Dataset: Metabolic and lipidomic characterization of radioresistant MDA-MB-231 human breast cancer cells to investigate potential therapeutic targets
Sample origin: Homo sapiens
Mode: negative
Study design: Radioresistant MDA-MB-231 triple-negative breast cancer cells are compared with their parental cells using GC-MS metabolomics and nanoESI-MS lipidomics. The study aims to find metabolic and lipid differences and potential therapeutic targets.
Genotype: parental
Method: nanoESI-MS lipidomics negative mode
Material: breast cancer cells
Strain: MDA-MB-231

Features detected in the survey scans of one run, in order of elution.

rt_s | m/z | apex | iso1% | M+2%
72 | 620.2 | 2.2e3 | - | -
73 | 888.6 | 4.0e3 | - | -
73 | 809.5 | 3.9e3 | - | -
73 | 630.6 | 3.4e3 | - | -
73 | 507.1 | 3.0e3 | - | -
73 | 549.0 | 2.8e3 | - | -
73 | 1013.5 | 2.6e3 | - | -
73 | 832.4 | 2.3e3 | - | -
73 | 596.3 | 5.1e3 | - | -
73 | 776.5 | 3.7e3 | - | -
73 | 568.3 | 4.8e3 | - | -
73 | 835.0 | 2.4e3 | - | -
73 | 1064.7 | 2.3e3 | - | -
73 | 837.5 | 2.9e3 | - | -
73 | 618.1 | 2.9e3 | - | -
73 | 621.0 | 2.2e3 | - | -
73 | 835.6 | 5.5e3 | 67 | -
73 | 556.6 | 3.7e3 | - | -
73 | 810.6 | 2.8e3 | - | -
73 | 642.1 | 2.5e3 | - | -
73 | 832.8 | 2.5e3 | - | -
73 | 783.5 | 2.4e3 | - | -
73 | 807.4 | 5.6e3 | - | -
73 | 590.1 | 4.3e3 | - | -
73 | 864.6 | 3.3e3 | - | -
73 | 640.0 | 3.2e3 | - | -
73 | 816.6 | 2.3e3 | - | -
73 | 1061.5 | 2.2e3 | - | -
73 | 560.4 | 5.3e3 | - | -
73 | 746.5 | 3.1e3 | - | -
73 | 1038.3 | 2.8e3 | - | -
73 | 1066.7 | 2.7e3 | 97 | -
74 | 567.1 | 5.1e3 | - | -
74 | 834.5 | 3.9e3 | - | -
74 | 600.1 | 3.0e3 | - | -
74 | 773.6 | 2.6e3 | - | -
74 | 745.6 | 2.4e3 | - | -
74 | 1012.5 | 2.3e3 | - | -
74 | 832.3 | 2.5e3 | - | -
74 | 622.9 | 2.4e3 | - | -
74 | 548.2 | 2.3e3 | - | -
74 | 888.6 | 3.7e3 | - | -
74 | 776.7 | 3.1e3 | - | -
74 | 757.7 | 2.9e3 | - | -
74 | 533.1 | 2.9e3 | - | -
74 | 1060.7 | 2.3e3 | - | -
74 | 511.1 | 5.7e3 | - | -
74 | 761.5 | 5.4e3 | 45 | -
74 | 558.1 | 3.7e3 | - | -
74 | 806.6 | 3.7e3 | - | -
74 | 818.6 | 3.6e3 | - | -
74 | 569.4 | 2.6e3 | - | -
74 | 716.6 | 2.3e3 | - | -
74 | 559.4 | 5.4e3 | - | -
74 | 861.7 | 4.2e3 | - | -
74 | 593.3 | 4.0e3 | - | -
74 | 833.5 | 3.4e3 | - | -
74 | 632.3 | 3.3e3 | - | -
74 | 534.1 | 3.0e3 | - | -
74 | 746.6 | 2.9e3 | - | -
74 | 883.6 | 2.8e3 | 58 | -
74 | 732.3 | 2.8e3 | - | -
74 | 553.2 | 2.4e3 | 45 | -
74 | 580.3 | 4.5e3 | - | -
74 | 790.4 | 4.3e3 | - | -
74 | 759.2 | 4.2e3 | - | -
74 | 539.7 | 3.7e3 | - | -
74 | 550.1 | 3.7e3 | - | -
74 | 805.5 | 3.3e3 | - | -
74 | 836.1 | 2.7e3 | - | -
74 | 766.6 | 2.6e3 | - | -
74 | 637.0 | 2.4e3 | - | -
74 | 622.1 | 2.4e3 | - | -
74 | 640.1 | 2.4e3 | - | -
74 | 857.6 | 2.3e3 | - | -
74 | 565.8 | 6.2e3 | - | -
74 | 748.6 | 5.4e3 | - | -
74 | 758.2 | 4.4e3 | - | -
74 | 540.2 | 3.9e3 | - | -
74 | 758.7 | 3.6e3 | - | -
74 | 783.7 | 3.2e3 | - | -
74 | 581.8 | 2.9e3 | - | -
74 | 598.2 | 2.7e3 | - | -
74 | 792.5 | 2.6e3 | 61 | -
74 | 777.6 | 2.5e3 | - | -
75 | 610.1 | 6.0e3 | - | -
75 | 759.9 | 5.5e3 | - | -
75 | 568.2 | 5.4e3 | - | -
75 | 616.1 | 5.4e3 | 52 | -
75 | 576.3 | 3.1e3 | - | -
75 | 809.0 | 3.0e3 | - | -
75 | 634.1 | 2.7e3 | 55 | -
75 | 722.6 | 2.7e3 | - | -
75 | 619.8 | 2.5e3 | - | -
75 | 633.9 | 2.4e3 | - | -
75 | 778.5 | 2.3e3 | - | -
75 | 582.2 | 4.1e3 | - | -
75 | 593.3 | 3.4e3 | - | -
75 | 834.4 | 3.3e3 | - | -
75 | 539.9 | 3.3e3 | - | -
